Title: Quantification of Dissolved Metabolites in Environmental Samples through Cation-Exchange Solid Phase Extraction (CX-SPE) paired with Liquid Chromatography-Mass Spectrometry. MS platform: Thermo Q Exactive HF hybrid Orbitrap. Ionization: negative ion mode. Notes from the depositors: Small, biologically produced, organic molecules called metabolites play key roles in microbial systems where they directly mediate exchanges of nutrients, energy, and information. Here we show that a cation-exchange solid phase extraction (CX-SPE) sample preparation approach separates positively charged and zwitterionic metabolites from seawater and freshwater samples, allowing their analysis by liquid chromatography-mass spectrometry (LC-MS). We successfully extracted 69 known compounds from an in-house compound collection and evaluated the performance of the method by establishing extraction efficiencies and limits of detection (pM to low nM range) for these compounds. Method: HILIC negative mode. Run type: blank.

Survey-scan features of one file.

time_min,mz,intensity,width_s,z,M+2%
13.97,117.020,5.1e4,20,-,-
13.97,84.044,4.2e4,24,-,-
13.97,141.030,3.7e4,8,-,-
13.97,232.084,3.6e4,16,-,-
13.98,157.011,5.1e4,17,-,-
14.00,149.054,4.2e4,17,-,-
14.02,114.935,9.3e4,10,-,-
14.02,227.103,5.4e4,19,-,-
14.02,145.983,4.4e4,30,-,-
14.05,61.115,1.4e5,24,-,-
14.05,416.842,5.3e4,41,-,-
14.05,241.084,5.2e4,74,-,-
14.05,79.029,5.1e4,23,-,-
14.05,226.073,4.4e4,55,-,-
14.07,66.009,2.3e5,6,-,-
14.07,76.987,6.2e4,10,-,-
14.07,142.040,6.0e4,9,-,-
14.07,84.990,3.8e4,65,-,-
14.07,158.016,3.7e4,11,-,-
14.08,116.928,3.2e5,14,-,-
14.10,61.017,7.4e4,13,-,-
14.12,125.071,3.6e4,19,-,-
14.13,118.998,6.6e4,25,-,-
14.15,298.914,3.8e4,35,-,-
14.16,122.035,3.1e5,6,-,-
14.16,61.027,6.9e4,22,-,-
14.16,138.941,4.2e4,29,-,-
14.16,178.073,3.6e4,14,-,-
14.18,204.913,1.0e5,135,-,-
14.18,187.097,3.7e4,10,-,-
14.18,134.972,3.6e4,12,-,-
14.20,122.035,3.1e5,5,-,-
14.21,61.996,3.1e5,23,-,-
14.21,93.017,3.9e4,144,-,-
14.21,434.897,3.9e4,6,-,-
14.23,222.968,1.4e5,13,-,-
14.25,79.956,1.0e5,18,-,-
14.25,368.926,6.3e4,14,-,-
14.26,262.961,9.5e4,12,-,-
14.26,100.490,9.2e4,10,-,-
14.26,212.132,8.7e4,41,-,-
14.26,100.986,5.0e4,11,-,-
14.26,171.983,4.7e4,15,-,-
14.26,201.985,3.6e4,12,-,-
14.26,135.035,3.6e4,73,-,-
14.28,65.997,2.7e5,5,-,-
14.28,328.933,8.5e4,10,-,-
14.28,79.029,7.4e4,7,-,-
14.28,176.046,4.7e4,9,-,-
14.28,162.030,4.3e4,49,-,-
14.28,123.038,4.2e4,8,-,-
14.28,153.030,3.9e4,25,-,-
14.28,223.073,3.8e4,8,-,-
14.28,97.003,3.7e4,8,-,-
14.29,178.062,8.0e4,6,-,-
14.29,168.077,3.8e4,14,-,-
14.29,257.939,3.7e4,41,-,-
14.31,157.011,5.3e4,14,-,-
14.31,189.041,3.7e4,22,-,-
14.34,74.961,4.2e4,16,-,-
14.36,149.008,1.8e5,31,-,-
14.38,61.017,1.6e5,10,-,-
14.38,61.115,1.1e5,10,-,-
14.38,61.036,6.4e4,30,-,-
14.39,139.006,1.0e5,20,-,-
14.41,339.200,4.4e4,16,-,-
14.41,235.122,4.3e4,52,-,-
14.42,114.935,9.6e4,28,-,-
14.44,91.021,1.1e5,510,-,-
14.46,212.876,5.0e4,70,-,-
14.46,137.071,3.8e4,6,-,-
14.47,160.051,1.5e5,24,-,-
14.47,204.089,6.8e4,32,-,-
14.47,158.016,4.5e4,30,-,-
14.47,137.054,3.7e4,19,-,-
14.50,126.030,3.9e4,62,-,-
14.52,227.105,5.6e4,9,-,-
14.52,154.061,5.0e4,24,-,-
14.52,215.094,3.8e4,22,-,-
14.54,204.497,5.5e4,20,-,-
14.54,233.924,3.7e4,12,-,-
14.55,150.962,5.0e4,18,-,-
14.57,216.934,5.3e4,18,-,-
14.57,256.927,4.4e4,17,-,-
14.59,61.115,8.5e4,4,-,-
14.59,110.969,6.7e4,13,-,-
14.59,436.835,5.0e4,20,-,-
14.59,370.864,4.9e4,20,-,-
14.59,313.932,3.8e4,11,-,-
14.60,210.972,1.7e5,22,-,-
14.62,288.950,3.2e5,19,-,-
14.62,209.976,5.4e4,22,-,-
14.62,188.094,5.0e4,23,-,-
14.64,101.060,1.3e5,31,-,-
14.64,153.030,3.9e4,46,-,-
14.64,172.070,3.7e4,20,-,-
14.65,264.899,1.5e5,17,-,-
14.65,287.954,7.9e4,11,-,-
14.65,212.018,7.8e4,40,-,-
14.67,330.871,7.8e4,15,-,-
14.67,340.931,4.2e4,4,-,-
14.68,94.004,7.5e4,14,-,-
14.68,172.051,6.5e4,7,-,-
14.68,176.082,6.4e4,25,-,-
14.68,148.062,5.9e4,13,-,-
14.68,132.019,5.5e4,25,-,-
14.68,115.014,4.8e4,16,-,-
14.68,152.082,4.5e4,9,-,-
14.68,242.105,3.8e4,10,-,-
14.68,132.039,3.7e4,14,-,-
14.68,219.089,3.6e4,12,-,-
14.68,218.105,3.6e4,34,-,-
14.70,104.024,7.0e4,7,-,-
14.70,366.838,6.3e4,7,-,-
14.70,135.019,4.1e4,36,-,-
14.72,243.088,7.3e4,18,-,-
14.72,84.044,4.3e4,60,-,-
14.72,149.035,3.9e4,29,-,-
14.72,215.068,3.6e4,11,-,-
14.73,141.030,3.7e4,40,-,-
14.75,61.001,1.6e5,8,-,-
14.75,201.078,1.1e5,8,-,-
14.75,157.011,6.9e4,43,-,-
14.75,149.054,4.4e4,36,-,-
14.75,182.047,3.6e4,7,-,-
14.77,262.954,1.0e5,20,-,-
14.77,155.036,4.8e4,27,-,-
14.78,140.966,8.5e4,13,-,-
14.78,61.998,6.5e4,25,-,-
14.78,61.004,5.9e4,13,-,-
14.78,174.908,3.6e4,35,-,-
14.80,61.017,1.5e5,9,-,-
14.80,69.008,1.3e5,6,-,-
14.80,270.939,1.2e5,23,-,-
14.80,108.039,9.7e4,16,-,-
14.80,120.937,8.6e4,24,-,-
14.80,61.027,8.0e4,51,-,-
14.80,117.020,7.9e4,5,-,-
14.80,158.072,6.7e4,28,-,-
14.80,143.035,6.7e4,3,-,-
14.80,314.878,6.7e4,10,-,-
14.80,146.054,6.2e4,8,-,-
14.80,176.046,5.1e4,12,-,-
14.80,153.066,3.9e4,9,-,-
14.80,122.024,3.7e4,5,-,-
14.81,79.956,3.2e5,13,-,-
14.81,114.935,1.1e5,41,-,-
14.81,95.951,9.6e4,21,-,-
14.81,159.011,3.9e4,14,-,-
14.83,97.958,3.1e5,12,-,-
14.83,134.915,8.3e4,20,-,-
14.83,227.094,4.1e4,22,-,-
14.84,336.859,2.3e5,15,-,-
14.84,174.937,1.8e5,7,-,-
14.84,196.923,1.6e5,10,-,-
14.84,191.019,1.4e5,16,-,-
14.84,456.808,1.2e5,12,-,-
14.84,218.905,9.0e4,15,-,-
14.84,492.880,8.3e4,6,-,-
14.84,253.915,7.1e4,10,-,-
14.84,576.758,6.0e4,11,-,-
14.84,218.944,5.8e4,12,-,-
14.84,141.066,5.4e4,8,-,-
14.84,612.829,4.9e4,9,-,-
14.84,232.883,4.0e4,13,-,-
14.86,270.926,3.2e5,12,-,-
14.86,238.891,2.3e5,22,-,-
14.86,308.048,8.7e4,14,-,-
14.86,254.912,6.4e4,11,-,-
14.86,330.893,5.6e4,13,-,-
14.86,500.773,5.1e4,13,-,-
14.86,528.951,5.0e4,11,-,-
14.86,271.925,4.2e4,7,-,-
14.86,127.896,3.8e4,8,-,-
14.88,216.981,1.8e5,9,-,-
14.88,358.841,1.3e5,18,-,-
14.88,139.006,9.6e4,52,-,-
14.88,348.903,8.8e4,7,-,-
14.88,478.791,8.3e4,14,-,-
14.88,409.001,5.6e4,9,-,-
14.88,598.739,5.1e4,9,-,-
14.88,230.997,4.9e4,14,-,-
14.89,180.942,4.2e4,14,-,-
14.89,114.994,4.1e4,7,-,-
14.89,215.082,3.9e4,11,-,-
14.91,122.035,2.3e5,4,-,-
14.91,380.823,1.1e5,14,-,-
14.91,140.071,4.0e4,24,-,-
14.91,544.737,3.6e4,11,-,-
14.93,61.115,1.7e5,19,-,-
14.93,61.017,8.6e4,15,-,-
14.93,402.805,5.7e4,27,-,-
14.93,95.975,4.0e4,20,-,-
14.94,200.986,1.9e5,6,-,-
14.94,203.056,9.9e4,18,-,-
14.94,406.830,3.9e4,34,-,-
14.94,217.072,3.9e4,65,-,-
14.99,122.035,3.2e5,7,-,-
14.99,138.984,5.0e4,27,-,-
14.99,139.974,4.4e4,16,-,-
